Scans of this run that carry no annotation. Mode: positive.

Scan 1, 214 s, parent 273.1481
79.021   22
95.050   21
104.015   10
121.030   10
134.923   11
146.860   12
167.075   12
185.005   20
194.987   13
273.146   100

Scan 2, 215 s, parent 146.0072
70.955   10
72.935   8
77.989   9
86.006   29
86.992   36
95.008   100
96.000   25
104.014   17
108.960   7
116.006   18

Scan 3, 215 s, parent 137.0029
77.987   32
86.007   22
86.993   82
95.009   100
95.998   56
97.002   8
104.014   45
107.990   11
108.009   7
116.005   8

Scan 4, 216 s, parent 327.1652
79.020   100
95.051   17
97.991   11
105.066   14
107.048   12
121.069   23
155.892   10
188.923   28
229.066   10
249.149   25

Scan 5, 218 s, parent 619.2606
79.020   29
147.118   69
171.116   20
173.136   19
189.128   21
245.116   65
263.127   62
541.243   100
542.246   29
543.256   18

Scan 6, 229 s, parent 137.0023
77.000   10
77.986   21
78.993   15
86.003   23
86.992   38
95.009   100
95.999   44
98.999   13
104.015   33
116.009   18

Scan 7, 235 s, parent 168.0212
79.009   26
92.988   44
99.999   49
101.008   74
101.997   47
103.000   27
108.017   54
109.006   39
111.006   36
138.019   100

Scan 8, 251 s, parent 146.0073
86.003   43
92.948   28
95.010   44
95.995   42
104.013   100
116.909   30
137.935   24

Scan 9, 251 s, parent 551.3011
79.020   3
142.059   3
203.142   2
271.128   11
287.126   2
302.150   3
303.156   38
304.161   7
344.870   2
551.299   100

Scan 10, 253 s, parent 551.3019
131.091   1
271.132   5
303.157   18
304.158   2
551.300   100

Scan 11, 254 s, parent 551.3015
271.132   6
303.157   22
304.162   3
551.301   100

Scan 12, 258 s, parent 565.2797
123.115   2
187.157   2
241.117   2
257.116   2
285.102   3
303.119   22
303.155   7
304.122   3
317.142   3
565.281   100

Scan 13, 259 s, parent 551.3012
123.117   3
231.137   2
270.120   2
271.128   5
303.154   23
304.172   3
352.971   2
353.134   2
357.654   1
551.299   100

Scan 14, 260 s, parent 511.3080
79.020   51
105.071   38
131.085   76
145.101   27
187.150   41
189.092   23
203.143   100
221.152   18
231.138   63
263.166   20

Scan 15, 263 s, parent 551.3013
271.132   8
303.157   40
304.162   6
551.300   100

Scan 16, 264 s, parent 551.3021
123.117   1
149.132   1
231.144   1
271.133   8
303.157   29
304.159   6
321.174   2
551.300   100

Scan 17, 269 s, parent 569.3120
152.953   2
289.141   7
303.158   57
304.162   8
569.312   100

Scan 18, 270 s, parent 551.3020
271.130   6
272.135   2
303.159   26
304.160   4
551.301   100

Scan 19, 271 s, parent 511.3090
105.071   18
119.086   19
131.086   33
133.103   22
145.102   23
175.075   17
175.149   26
187.148   17
203.146   100
231.141   47

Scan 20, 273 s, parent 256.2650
74.059   4
109.000   5
116.973   14
133.962   11
136.975   10
153.993   5
158.983   4
190.003   9
207.875   5
256.264   100

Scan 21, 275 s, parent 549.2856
105.072   12
119.087   5
133.065   12
177.130   6
203.142   12
242.140   5
277.148   5
298.355   9
419.087   7
549.287   100

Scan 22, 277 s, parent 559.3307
131.087   44
145.101   20
161.058   22
175.149   37
187.149   32
203.144   100
219.139   19
231.139   82
237.151   24
263.165   21

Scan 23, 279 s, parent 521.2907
143.058   4
170.111   5
259.131   19
273.144   6
281.088   5
407.957   4
426.040   4
444.226   6
504.321   4
521.292   100

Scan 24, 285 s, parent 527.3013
247.129   5
303.158   71
304.162   16
321.167   4
527.300   100

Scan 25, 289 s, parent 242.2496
84.081   14
103.055   9
130.066   10
197.042   10
224.248   8
228.898   6
242.249   100

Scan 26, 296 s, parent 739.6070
81.058   6
125.062   7
222.117   5
261.073   6
381.089   8
381.297   100
382.301   29
430.854   6
447.251   6
707.384   6

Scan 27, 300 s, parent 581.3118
273.145   10
303.157   100
304.161   15
581.311   25

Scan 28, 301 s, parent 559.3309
131.086   50
133.102   27
145.101   30
161.060   22
187.148   26
203.144   100
219.138   27
231.140   94
237.152   37
263.163   29

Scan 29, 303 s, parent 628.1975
91.057   25
167.057   19
223.065   47
225.043   87
285.010   55
299.062   78
355.069   100
356.068   23
371.102   64
429.084   18

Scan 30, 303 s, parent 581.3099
95.048   5
273.145   5
274.153   4
303.157   100
304.161   16
321.170   4
581.317   32

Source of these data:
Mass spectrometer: Maxis II HD Bruker q-TOF
Study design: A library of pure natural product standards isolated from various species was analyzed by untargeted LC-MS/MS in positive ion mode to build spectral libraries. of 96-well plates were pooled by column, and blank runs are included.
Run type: standard
Study: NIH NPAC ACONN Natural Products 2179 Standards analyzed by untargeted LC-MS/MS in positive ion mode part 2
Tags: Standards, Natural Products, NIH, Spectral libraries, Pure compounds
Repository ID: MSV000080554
